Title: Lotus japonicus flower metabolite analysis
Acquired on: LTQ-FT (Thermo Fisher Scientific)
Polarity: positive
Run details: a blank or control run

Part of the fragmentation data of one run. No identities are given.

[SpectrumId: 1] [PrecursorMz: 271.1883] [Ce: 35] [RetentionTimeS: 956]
256.923 Th, 22; 254.920 Th, 122; 254.172 Th, 218; 253.105 Th, 781; 252.238 Th, 69; 248.726 Th, 35; 247.930 Th, 63; 246.901 Th, 50; 246.157 Th, 50; 245.055 Th, 39
243.022 Th, 28; 242.097 Th, 30; 238.027 Th, 31; 234.890 Th, 24; 230.909 Th, 1000; 230.114 Th, 478; 229.250 Th, 495; 227.142 Th, 167; 226.197 Th, 99; 224.978 Th, 124
224.190 Th, 202; 210.868 Th, 51; 206.976 Th, 69; 201.232 Th, 26; 198.919 Th, 28; 187.180 Th, 22; 181.202 Th, 26; 176.105 Th, 60; 155.940 Th, 30; 154.988 Th, 41
147.122 Th, 46; 146.086 Th, 61; 141.015 Th, 78; 135.003 Th, 37; 127.068 Th, 52; 117.147 Th, 49

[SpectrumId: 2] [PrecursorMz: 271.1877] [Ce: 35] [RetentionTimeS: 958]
265.984 Th, 30; 255.222 Th, 105; 254.164 Th, 281; 253.188 Th, 875; 252.220 Th, 354; 251.152 Th, 43; 245.114 Th, 25; 244.191 Th, 67; 243.264 Th, 62; 241.921 Th, 43
237.130 Th, 31; 236.002 Th, 54; 235.048 Th, 173; 230.963 Th, 1000; 230.000 Th, 467; 228.979 Th, 623; 227.127 Th, 142; 226.039 Th, 71; 225.152 Th, 196; 220.999 Th, 25
217.160 Th, 48; 214.118 Th, 23; 211.142 Th, 158; 209.123 Th, 97; 201.148 Th, 29; 191.139 Th, 27; 189.144 Th, 34; 177.125 Th, 39; 173.070 Th, 49; 159.156 Th, 91
153.076 Th, 42; 141.075 Th, 28; 135.014 Th, 68; 130.104 Th, 29; 113.055 Th, 27; 103.105 Th, 23

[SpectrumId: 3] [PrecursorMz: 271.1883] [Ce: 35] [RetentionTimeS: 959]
255.111 Th, 117; 254.218 Th, 251; 253.079 Th, 650; 252.016 Th, 90; 248.729 Th, 150; 248.092 Th, 23; 247.250 Th, 177; 244.100 Th, 27; 242.225 Th, 102; 238.934 Th, 89
238.062 Th, 27; 235.202 Th, 32; 230.871 Th, 1000; 229.829 Th, 397; 228.851 Th, 618; 226.960 Th, 104; 226.113 Th, 202; 224.961 Th, 338; 214.833 Th, 31; 214.145 Th, 32
212.043 Th, 43; 210.916 Th, 47; 197.117 Th, 28; 195.044 Th, 40; 192.041 Th, 20; 189.985 Th, 44; 186.896 Th, 28; 174.016 Th, 24; 173.064 Th, 31; 155.191 Th, 23
153.050 Th, 25; 147.077 Th, 44; 134.943 Th, 85; 126.989 Th, 59

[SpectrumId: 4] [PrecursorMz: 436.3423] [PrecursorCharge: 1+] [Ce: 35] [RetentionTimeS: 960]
391.955 Th, 247; 390.959 Th, 1000

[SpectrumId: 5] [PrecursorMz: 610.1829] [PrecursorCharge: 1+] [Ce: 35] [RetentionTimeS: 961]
370.976 Th, 61; 356.053 Th, 160; 355.010 Th, 1000; 284.997 Th, 31; 282.043 Th, 22; 281.082 Th, 80; 267.995 Th, 58; 266.945 Th, 193; 221.113 Th, 33

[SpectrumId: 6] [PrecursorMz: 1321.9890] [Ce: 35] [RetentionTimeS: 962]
1190.923 Th, 148; 1189.897 Th, 1000; 1090.863 Th, 232; 1089.927 Th, 716; 1078.957 Th, 90; 1077.866 Th, 293; 1057.765 Th, 23; 990.956 Th, 31; 989.938 Th, 322; 979.075 Th, 60
978.105 Th, 438; 908.893 Th, 20; 879.330 Th, 39; 877.901 Th, 159; 867.078 Th, 25; 866.115 Th, 103; 857.670 Th, 24; 786.051 Th, 40; 778.000 Th, 54; 765.804 Th, 45
672.068 Th, 21; 666.100 Th, 32; 654.334 Th, 49; 646.090 Th, 21

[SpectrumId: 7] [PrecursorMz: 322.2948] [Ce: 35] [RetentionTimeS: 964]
309.764 Th, 32; 307.957 Th, 31; 305.990 Th, 44; 304.877 Th, 183; 303.931 Th, 61; 302.908 Th, 62; 300.788 Th, 42; 297.881 Th, 77; 296.365 Th, 39; 293.684 Th, 35
282.013 Th, 152; 280.915 Th, 278; 280.048 Th, 311; 279.052 Th, 45; 276.996 Th, 213; 275.867 Th, 89; 274.997 Th, 114; 269.105 Th, 23; 268.238 Th, 1000; 263.313 Th, 21
248.986 Th, 50; 232.982 Th, 27; 229.017 Th, 27; 212.120 Th, 35; 149.114 Th, 66

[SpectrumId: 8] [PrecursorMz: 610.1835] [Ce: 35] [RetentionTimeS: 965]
415.182 Th, 38; 371.130 Th, 32; 356.192 Th, 267; 355.049 Th, 1000; 284.868 Th, 35; 281.192 Th, 158; 268.144 Th, 49; 267.118 Th, 259; 221.104 Th, 29

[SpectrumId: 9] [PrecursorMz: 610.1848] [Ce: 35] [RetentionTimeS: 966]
590.746 Th, 32; 577.212 Th, 27; 576.326 Th, 24; 414.882 Th, 21; 371.941 Th, 30; 370.978 Th, 56; 356.109 Th, 257; 355.048 Th, 1000; 284.879 Th, 51; 282.167 Th, 23
281.137 Th, 122; 267.926 Th, 56; 266.987 Th, 259; 221.188 Th, 41

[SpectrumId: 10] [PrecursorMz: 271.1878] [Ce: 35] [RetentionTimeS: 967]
255.208 Th, 137; 253.187 Th, 485; 250.948 Th, 44; 248.798 Th, 40; 247.163 Th, 32; 245.994 Th, 24; 243.232 Th, 20; 235.899 Th, 64; 235.021 Th, 47; 230.971 Th, 1000
229.977 Th, 255; 228.959 Th, 415; 227.214 Th, 45; 226.212 Th, 86; 224.953 Th, 124; 223.983 Th, 80; 217.046 Th, 55; 213.136 Th, 24; 212.155 Th, 122; 211.179 Th, 31
207.953 Th, 21; 207.033 Th, 58; 202.966 Th, 45; 191.796 Th, 47; 176.993 Th, 42; 171.133 Th, 50; 162.970 Th, 50; 155.110 Th, 24; 147.050 Th, 28; 135.004 Th, 101
133.972 Th, 31; 109.104 Th, 60; 85.107 Th, 99

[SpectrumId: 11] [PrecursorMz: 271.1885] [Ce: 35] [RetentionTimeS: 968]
255.881 Th, 29; 255.013 Th, 46; 254.172 Th, 132; 253.099 Th, 569; 252.284 Th, 235; 249.994 Th, 22; 247.797 Th, 75; 246.786 Th, 94; 244.009 Th, 43; 240.222 Th, 83
239.143 Th, 33; 235.094 Th, 20; 230.913 Th, 1000; 229.996 Th, 258; 229.083 Th, 420; 226.751 Th, 22; 225.985 Th, 101; 225.063 Th, 175; 223.752 Th, 79; 215.195 Th, 35
211.213 Th, 58; 208.971 Th, 48; 207.255 Th, 48; 205.926 Th, 22; 203.214 Th, 34; 193.012 Th, 20; 177.025 Th, 44; 174.184 Th, 26; 171.797 Th, 21; 162.965 Th, 21
158.083 Th, 41; 155.041 Th, 31; 147.174 Th, 54; 143.016 Th, 27; 135.133 Th, 125

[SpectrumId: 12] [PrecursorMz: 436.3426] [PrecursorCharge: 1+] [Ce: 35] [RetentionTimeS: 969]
391.992 Th, 206; 390.928 Th, 1000

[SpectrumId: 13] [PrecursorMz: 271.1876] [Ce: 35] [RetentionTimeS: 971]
256.171 Th, 57; 255.171 Th, 41; 253.947 Th, 282; 253.062 Th, 568; 252.245 Th, 135; 251.152 Th, 60; 242.825 Th, 69; 242.024 Th, 40; 236.222 Th, 43; 234.991 Th, 43
234.208 Th, 21; 230.860 Th, 1000; 230.011 Th, 557; 228.900 Th, 904; 226.958 Th, 68; 226.159 Th, 98; 225.144 Th, 355; 224.102 Th, 44; 217.084 Th, 51; 212.118 Th, 57
210.910 Th, 67; 202.865 Th, 51; 197.126 Th, 26; 189.121 Th, 33; 185.044 Th, 23; 177.095 Th, 46; 169.854 Th, 25; 166.049 Th, 21; 165.182 Th, 27; 164.140 Th, 42
155.078 Th, 30; 149.966 Th, 22; 135.045 Th, 77; 133.065 Th, 44; 126.878 Th, 120; 119.021 Th, 26

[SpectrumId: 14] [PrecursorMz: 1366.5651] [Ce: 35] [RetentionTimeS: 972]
1347.790 Th, 324; 1308.561 Th, 519; 1238.317 Th, 888; 1208.096 Th, 1000; 1133.004 Th, 586; 1075.451 Th, 631; 555.201 Th, 441

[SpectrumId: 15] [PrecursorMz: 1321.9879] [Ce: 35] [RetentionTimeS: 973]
1235.569 Th, 29; 1191.087 Th, 278; 1189.925 Th, 1000; 1170.950 Th, 44; 1170.042 Th, 51; 1091.014 Th, 127; 1089.990 Th, 658; 1078.990 Th, 53; 1077.914 Th, 299; 991.198 Th, 62
989.955 Th, 378; 980.021 Th, 35; 978.937 Th, 173; 977.972 Th, 220; 966.916 Th, 21; 957.991 Th, 51; 879.104 Th, 41; 878.120 Th, 250; 877.511 Th, 36; 867.297 Th, 32
866.137 Th, 136; 863.803 Th, 23; 858.854 Th, 20; 845.906 Th, 123; 766.885 Th, 79; 766.007 Th, 107; 746.128 Th, 38; 655.139 Th, 30; 646.958 Th, 21; 554.100 Th, 22
533.842 Th, 52; 462.697 Th, 21; 443.173 Th, 39; 388.061 Th, 24

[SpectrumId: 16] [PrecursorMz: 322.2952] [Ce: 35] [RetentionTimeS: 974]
315.139 Th, 29; 305.072 Th, 188; 304.043 Th, 154; 303.295 Th, 185; 299.704 Th, 38; 283.076 Th, 70; 282.068 Th, 359; 280.873 Th, 286; 279.950 Th, 505; 279.114 Th, 51
277.905 Th, 39; 276.995 Th, 168; 275.991 Th, 93; 275.029 Th, 218; 268.264 Th, 1000; 262.948 Th, 34; 261.203 Th, 30; 250.082 Th, 33; 248.918 Th, 56; 242.035 Th, 39
233.109 Th, 28; 226.939 Th, 47; 219.168 Th, 29; 211.973 Th, 85; 205.183 Th, 38; 191.172 Th, 25; 153.083 Th, 25; 149.012 Th, 147; 142.947 Th, 23

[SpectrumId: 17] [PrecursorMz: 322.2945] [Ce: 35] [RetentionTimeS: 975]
305.887 Th, 42; 305.023 Th, 66; 303.930 Th, 103; 302.905 Th, 133; 299.731 Th, 29; 298.084 Th, 48; 295.221 Th, 30; 294.060 Th, 51; 287.256 Th, 41; 286.287 Th, 54
285.171 Th, 33; 281.975 Th, 186; 280.985 Th, 353; 280.038 Th, 251; 279.052 Th, 40; 277.860 Th, 36; 276.843 Th, 137; 275.865 Th, 151; 274.902 Th, 188; 269.144 Th, 30
268.129 Th, 1000; 265.320 Th, 35; 248.881 Th, 45; 227.001 Th, 48; 215.125 Th, 22; 212.164 Th, 122; 191.063 Th, 33; 156.094 Th, 58; 149.191 Th, 33; 130.037 Th, 29

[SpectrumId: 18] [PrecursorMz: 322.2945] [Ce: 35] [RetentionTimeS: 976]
312.987 Th, 42; 305.105 Th, 253; 303.834 Th, 32; 303.001 Th, 73; 301.216 Th, 30; 299.911 Th, 28; 298.927 Th, 63; 297.278 Th, 29; 295.120 Th, 42; 292.759 Th, 34
287.251 Th, 28; 282.905 Th, 23; 281.964 Th, 128; 280.984 Th, 454; 279.989 Th, 379; 279.337 Th, 125; 277.767 Th, 22; 276.850 Th, 126; 275.866 Th, 144; 275.048 Th, 157
268.257 Th, 1000; 265.144 Th, 46; 263.330 Th, 30; 248.854 Th, 27; 231.008 Th, 28; 224.985 Th, 28; 190.972 Th, 79; 171.173 Th, 23; 161.176 Th, 37; 149.044 Th, 59

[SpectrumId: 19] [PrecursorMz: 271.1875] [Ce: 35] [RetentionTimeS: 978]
255.023 Th, 86; 254.101 Th, 68; 253.007 Th, 664; 248.828 Th, 40; 248.207 Th, 50; 244.116 Th, 64; 239.166 Th, 27; 236.942 Th, 60; 235.140 Th, 29; 233.744 Th, 24
230.871 Th, 1000; 229.907 Th, 465; 228.943 Th, 436; 228.077 Th, 29; 227.117 Th, 50; 226.204 Th, 127; 225.115 Th, 166; 223.934 Th, 50; 222.902 Th, 33; 215.126 Th, 28
211.117 Th, 29; 189.033 Th, 34; 177.052 Th, 42; 158.059 Th, 29; 147.069 Th, 66; 135.007 Th, 92

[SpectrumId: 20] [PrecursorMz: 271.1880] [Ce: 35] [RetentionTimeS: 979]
255.091 Th, 152; 254.182 Th, 97; 253.080 Th, 926; 248.800 Th, 147; 246.943 Th, 44; 241.096 Th, 90; 238.017 Th, 48; 235.276 Th, 164; 234.264 Th, 50; 232.910 Th, 38
230.906 Th, 1000; 230.042 Th, 335; 229.081 Th, 569; 228.108 Th, 70; 227.105 Th, 151; 226.102 Th, 170; 224.975 Th, 583; 223.817 Th, 29; 220.238 Th, 32; 216.952 Th, 50
215.914 Th, 51; 214.098 Th, 65; 212.811 Th, 53; 211.934 Th, 34; 211.205 Th, 23; 206.219 Th, 26; 202.158 Th, 31; 194.933 Th, 53; 188.921 Th, 48; 177.029 Th, 30
164.838 Th, 24; 155.067 Th, 92; 147.125 Th, 30; 135.156 Th, 91; 127.134 Th, 85; 85.089 Th, 27

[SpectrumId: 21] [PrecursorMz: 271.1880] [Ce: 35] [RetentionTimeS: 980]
263.124 Th, 67; 255.112 Th, 87; 254.057 Th, 178; 253.014 Th, 767; 251.958 Th, 56; 248.724 Th, 107; 247.761 Th, 48; 246.842 Th, 92; 245.008 Th, 52; 242.728 Th, 58
239.153 Th, 59; 230.952 Th, 1000; 229.916 Th, 414; 229.091 Th, 521; 228.370 Th, 171; 226.991 Th, 62; 226.030 Th, 127; 224.938 Th, 413; 223.999 Th, 106; 215.277 Th, 34
214.090 Th, 39; 211.075 Th, 30; 207.613 Th, 36; 203.334 Th, 41; 201.302 Th, 31; 197.243 Th, 45; 196.238 Th, 44; 192.839 Th, 53; 177.113 Th, 79; 165.225 Th, 32
158.046 Th, 50; 144.903 Th, 47; 141.999 Th, 26; 135.136 Th, 133; 130.385 Th, 31; 85.152 Th, 31

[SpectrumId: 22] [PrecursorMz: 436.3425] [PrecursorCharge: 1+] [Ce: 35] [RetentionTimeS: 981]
391.931 Th, 212; 390.935 Th, 1000

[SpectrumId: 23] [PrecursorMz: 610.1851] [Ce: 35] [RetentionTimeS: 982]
590.042 Th, 22; 414.929 Th, 52; 370.909 Th, 49; 356.104 Th, 268; 355.023 Th, 1000; 285.022 Th, 51; 281.968 Th, 31; 280.899 Th, 123; 268.012 Th, 29; 267.046 Th, 214
265.044 Th, 31; 251.061 Th, 21; 221.027 Th, 38

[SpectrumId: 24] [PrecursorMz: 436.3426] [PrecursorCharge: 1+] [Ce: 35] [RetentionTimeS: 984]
391.925 Th, 224; 390.912 Th, 1000

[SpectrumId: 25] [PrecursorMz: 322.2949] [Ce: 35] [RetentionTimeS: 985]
306.884 Th, 35; 306.093 Th, 33; 305.095 Th, 162; 304.263 Th, 48; 302.764 Th, 69; 300.679 Th, 24; 298.039 Th, 54; 287.231 Th, 64; 285.017 Th, 43; 282.141 Th, 254
280.986 Th, 285; 280.188 Th, 169; 276.977 Th, 193; 275.810 Th, 190; 274.984 Th, 92; 269.226 Th, 23; 268.157 Th, 1000; 263.164 Th, 33; 251.164 Th, 35; 250.252 Th, 38
249.113 Th, 62; 247.087 Th, 45; 227.100 Th, 49; 212.191 Th, 54; 190.855 Th, 59; 159.154 Th, 23; 149.192 Th, 57; 122.973 Th, 20

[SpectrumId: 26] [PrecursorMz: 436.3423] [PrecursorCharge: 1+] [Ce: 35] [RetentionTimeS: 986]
392.064 Th, 234; 390.915 Th, 1000

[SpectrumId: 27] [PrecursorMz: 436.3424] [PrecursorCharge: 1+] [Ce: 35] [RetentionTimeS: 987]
391.991 Th, 217; 390.939 Th, 1000

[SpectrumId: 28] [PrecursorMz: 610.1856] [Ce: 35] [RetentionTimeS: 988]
592.702 Th, 36; 563.662 Th, 28; 488.892 Th, 24; 415.138 Th, 21; 372.128 Th, 38; 371.015 Th, 44; 356.003 Th, 364; 355.005 Th, 1000; 284.969 Th, 74; 282.141 Th, 39
281.099 Th, 74; 268.012 Th, 34; 267.157 Th, 197; 221.121 Th, 75

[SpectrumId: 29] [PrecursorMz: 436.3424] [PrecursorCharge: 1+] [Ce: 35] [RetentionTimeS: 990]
392.005 Th, 223; 390.943 Th, 1000

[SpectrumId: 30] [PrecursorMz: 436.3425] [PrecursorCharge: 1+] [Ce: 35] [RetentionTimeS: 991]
391.975 Th, 269; 390.983 Th, 1000

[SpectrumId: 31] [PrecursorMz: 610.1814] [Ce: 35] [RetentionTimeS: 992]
576.742 Th, 28; 563.766 Th, 20; 414.987 Th, 32; 371.187 Th, 20; 356.095 Th, 216; 355.024 Th, 1000; 284.956 Th, 47; 282.146 Th, 29; 281.161 Th, 53; 269.189 Th, 40
268.080 Th, 74; 267.060 Th, 176; 250.930 Th, 39; 221.057 Th, 78

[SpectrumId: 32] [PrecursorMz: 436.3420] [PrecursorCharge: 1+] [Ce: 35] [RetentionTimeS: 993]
391.929 Th, 221; 390.925 Th, 1000

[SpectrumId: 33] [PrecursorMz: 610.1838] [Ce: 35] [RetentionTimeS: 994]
592.753 Th, 23; 577.770 Th, 20; 576.873 Th, 36; 562.795 Th, 22; 488.782 Th, 22; 372.074 Th, 43; 370.793 Th, 37; 356.099 Th, 289; 355.014 Th, 1000; 285.035 Th, 39
282.320 Th, 65; 281.146 Th, 95; 268.092 Th, 78; 267.021 Th, 290; 250.792 Th, 28; 221.166 Th, 73

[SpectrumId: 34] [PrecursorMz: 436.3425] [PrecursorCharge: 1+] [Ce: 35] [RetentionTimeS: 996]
392.009 Th, 220; 390.939 Th, 1000

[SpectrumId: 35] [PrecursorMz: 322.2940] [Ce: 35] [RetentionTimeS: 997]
305.064 Th, 159; 304.057 Th, 98; 302.996 Th, 112; 301.036 Th, 24; 297.726 Th, 22; 286.990 Th, 52; 281.940 Th, 159; 280.888 Th, 248; 279.932 Th, 259; 277.915 Th, 35
276.824 Th, 144; 275.921 Th, 117; 275.115 Th, 144; 270.219 Th, 26; 268.168 Th, 1000; 265.287 Th, 55; 263.022 Th, 27; 248.980 Th, 64; 240.262 Th, 39; 236.744 Th, 37
227.039 Th, 35; 208.755 Th, 24; 190.917 Th, 40; 186.221 Th, 24; 148.973 Th, 103; 129.107 Th, 21

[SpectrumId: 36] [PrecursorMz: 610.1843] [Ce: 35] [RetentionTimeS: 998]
592.643 Th, 34; 370.897 Th, 61; 356.116 Th, 254; 354.997 Th, 1000; 285.026 Th, 61; 282.301 Th, 22; 281.253 Th, 70; 268.137 Th, 75; 267.015 Th, 264; 251.076 Th, 34
221.112 Th, 48

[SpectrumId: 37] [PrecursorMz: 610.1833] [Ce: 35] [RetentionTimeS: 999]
415.016 Th, 21; 370.937 Th, 45; 356.046 Th, 229; 354.978 Th, 1000; 284.944 Th, 33; 282.148 Th, 21; 281.172 Th, 98; 268.020 Th, 53; 267.036 Th, 223; 250.971 Th, 39
220.983 Th, 45

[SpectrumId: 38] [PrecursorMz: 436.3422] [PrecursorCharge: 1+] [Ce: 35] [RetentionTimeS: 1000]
391.953 Th, 264; 390.947 Th, 1000

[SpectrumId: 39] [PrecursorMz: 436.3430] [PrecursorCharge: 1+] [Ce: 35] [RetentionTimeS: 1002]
391.988 Th, 205; 390.970 Th, 1000

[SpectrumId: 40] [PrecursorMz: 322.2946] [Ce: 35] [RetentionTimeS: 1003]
308.165 Th, 37; 305.865 Th, 50; 304.989 Th, 324; 304.080 Th, 55; 303.039 Th, 43; 298.779 Th, 33; 297.674 Th, 69; 294.043 Th, 33; 287.104 Th, 61; 282.898 Th, 32
281.892 Th, 161; 280.968 Th, 400; 279.873 Th, 251; 278.304 Th, 39; 277.080 Th, 207; 276.057 Th, 100; 275.086 Th, 291; 268.214 Th, 1000; 267.232 Th, 46; 264.939 Th, 78
262.840 Th, 39; 260.900 Th, 24; 259.119 Th, 30; 252.912 Th, 25; 250.274 Th, 75; 249.119 Th, 56; 239.115 Th, 46; 231.195 Th, 34; 226.938 Th, 38; 212.045 Th, 49
191.000 Th, 21; 156.140 Th, 21; 154.940 Th, 22; 149.192 Th, 25; 133.008 Th, 29; 114.943 Th, 24
